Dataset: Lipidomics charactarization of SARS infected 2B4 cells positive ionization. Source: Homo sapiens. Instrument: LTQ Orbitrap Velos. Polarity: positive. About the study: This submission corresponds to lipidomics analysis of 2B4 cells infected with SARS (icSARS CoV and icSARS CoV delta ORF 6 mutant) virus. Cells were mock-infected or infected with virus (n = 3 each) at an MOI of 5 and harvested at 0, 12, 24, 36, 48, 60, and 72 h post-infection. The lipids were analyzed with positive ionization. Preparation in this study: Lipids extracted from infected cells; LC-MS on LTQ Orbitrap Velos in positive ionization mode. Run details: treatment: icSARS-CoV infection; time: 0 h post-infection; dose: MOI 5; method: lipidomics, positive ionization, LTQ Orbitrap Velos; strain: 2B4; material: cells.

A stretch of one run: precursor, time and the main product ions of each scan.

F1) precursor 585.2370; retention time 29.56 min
211.1210 : 28%; 269.2314 : 3%; 270.2055 : 4%; 279.3063 : 2%; 297.1334 : 14%; 298.2211 : 11%; 299.2855 : 4%; 311.2239 : 2%; 323.1071 : 4%; 325.2511 : 4%; 339.9925 : 19%; 373.3638 : 2%; 374.2559 : 4%; 375.3139 : 2%; 473.2591 : 6%; 511.3689 : 2%; 528.3502 : 6%; 529.3430 : 80%; 549.4288 : 3%; 566.4948 : 14%; 567.6212 : 45%; 568.2391 : 100%

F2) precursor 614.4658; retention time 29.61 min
203.1214 : 7%; 269.1920 : 18%; 270.1849 : 6%; 271.2589 : 5%; 297.1684 : 5%; 298.2721 : 7%; 309.2576 : 6%; 327.2402 : 48%; 328.2413 : 26%; 341.3054 : 5%; 355.2927 : 4%; 357.1627 : 5%; 358.1850 : 5%; 481.3108 : 9%; 513.4458 : 10%; 556.3537 : 5%; 557.4514 : 5%; 558.3498 : 31%; 578.5618 : 7%; 579.3865 : 21%; 596.2780 : 78%; 597.3786 : 100%

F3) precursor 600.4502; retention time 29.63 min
203.2549 : 4%; 269.3181 : 11%; 270.2783 : 12%; 271.1483 : 5%; 287.3044 : 3%; 311.1935 : 3%; 313.2519 : 100%; 314.2550 : 89%; 341.2312 : 6%; 344.3114 : 5%; 362.3039 : 4%; 513.3728 : 21%; 526.5191 : 5%; 537.4492 : 4%; 543.5338 : 3%; 544.3997 : 20%; 554.4246 : 6%; 555.3759 : 3%; 565.4423 : 10%; 582.2730 : 34%; 583.4759 : 46%; 591.9195 : 8%

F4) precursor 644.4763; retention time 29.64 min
132.0601 : 100%; 191.1776 : 8%; 267.2114 : 8%; 285.1667 : 13%; 286.2883 : 4%; 303.1891 : 7%; 311.3611 : 4%; 341.2494 : 21%; 342.3076 : 7%; 355.3235 : 6%; 356.3738 : 5%; 359.2518 : 25%; 360.3593 : 9%; 569.4697 : 4%; 570.2911 : 3%; 585.4626 : 5%; 588.3360 : 8%; 589.3439 : 3%; 609.4054 : 8%; 625.7155 : 4%; 626.4836 : 32%; 627.4329 : 32%

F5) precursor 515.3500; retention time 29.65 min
457.3477 : 13%; 458.3268 : 100%; 459.2665 : 78%; 459.9192 : 4%

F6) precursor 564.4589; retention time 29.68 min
221.0875 : 2%; 254.2538 : 3%; 265.1115 : 7%; 270.2632 : 100%; 288.2496 : 2%; 316.2845 : 6%; 321.1787 : 2%; 332.3097 : 2%; 423.3715 : 3%; 508.4253 : 25%; 546.4505 : 29%; 547.3762 : 2%; 564.4626 : 99%

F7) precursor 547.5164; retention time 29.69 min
209.1989 : 2%; 210.1073 : 100%; 210.9876 : 2%; 227.1514 : 34%; 259.1252 : 2%; 260.1772 : 2%; 270.2444 : 2%; 271.2188 : 3%; 288.3098 : 1%; 289.2274 : 1%; 303.1773 : 1%; 304.1657 : 1%; 491.2880 : 1%; 505.3054 : 3%; 512.4909 : 3%; 513.4484 : 2%; 529.4703 : 7%; 530.4762 : 84%; 531.1769 : 3%

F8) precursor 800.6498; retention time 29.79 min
184.0262 : 65%; 194.9334 : 6%; 392.3398 : 3%; 407.3231 : 2%; 409.2878 : 3%; 461.3172 : 3%; 463.2964 : 6%; 464.3350 : 10%; 482.3886 : 7%; 546.3712 : 4%; 580.3859 : 25%; 594.3965 : 3%; 601.5200 : 13%; 606.5855 : 6%; 615.5748 : 18%; 620.4540 : 16%; 628.5634 : 9%; 659.5234 : 4%; 764.5658 : 8%; 766.6505 : 5%; 782.5717 : 100%; 783.4099 : 10%

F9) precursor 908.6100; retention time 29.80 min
281.0966 : 9%; 282.9909 : 19%; 284.0614 : 4%; 286.9988 : 5%; 570.3954 : 9%; 591.4888 : 7%; 605.3882 : 4%; 626.6040 : 12%; 628.6653 : 7%; 647.7640 : 26%; 648.6198 : 100%; 649.5519 : 8%; 650.5393 : 23%; 666.6712 : 5%; 748.6288 : 8%; 810.6359 : 3%; 852.5878 : 4%; 865.8426 : 5%; 873.6013 : 10%; 879.6223 : 5%; 890.6909 : 33%; 891.7139 : 20%

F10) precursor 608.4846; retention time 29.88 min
237.0458 : 1%; 265.1783 : 2%; 266.2133 : 2%; 267.2130 : 1%; 281.0944 : 1%; 298.2673 : 100%; 299.2596 : 7%; 316.3024 : 1%; 337.1637 : 5%; 371.0085 : 2%; 552.3747 : 5%; 590.4871 : 27%; 591.4754 : 5%; 608.4899 : 93%

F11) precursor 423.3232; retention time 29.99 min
311.2304 : 1%; 339.2125 : 1%; 366.3174 : 1%; 367.2418 : 11%; 395.3430 : 1%; 405.2689 : 6%; 406.2839 : 1%; 408.2693 : 5%; 423.3196 : 100%

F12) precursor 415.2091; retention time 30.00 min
91.0621 : 3%; 117.0629 : 2%; 119.0355 : 100%; 126.9853 : 7%; 133.0098 : 5%; 145.0081 : 1%; 151.0009 : 2%; 171.0881 : 26%; 172.0765 : 3%; 217.0719 : 1%; 247.0670 : 3%; 251.1668 : 1%; 259.0719 : 2%; 270.2570 : 52%; 271.2549 : 13%; 277.0613 : 7%; 279.0908 : 3%; 295.0793 : 27%; 359.1359 : 1%; 396.3865 : 1%; 397.2869 : 7%
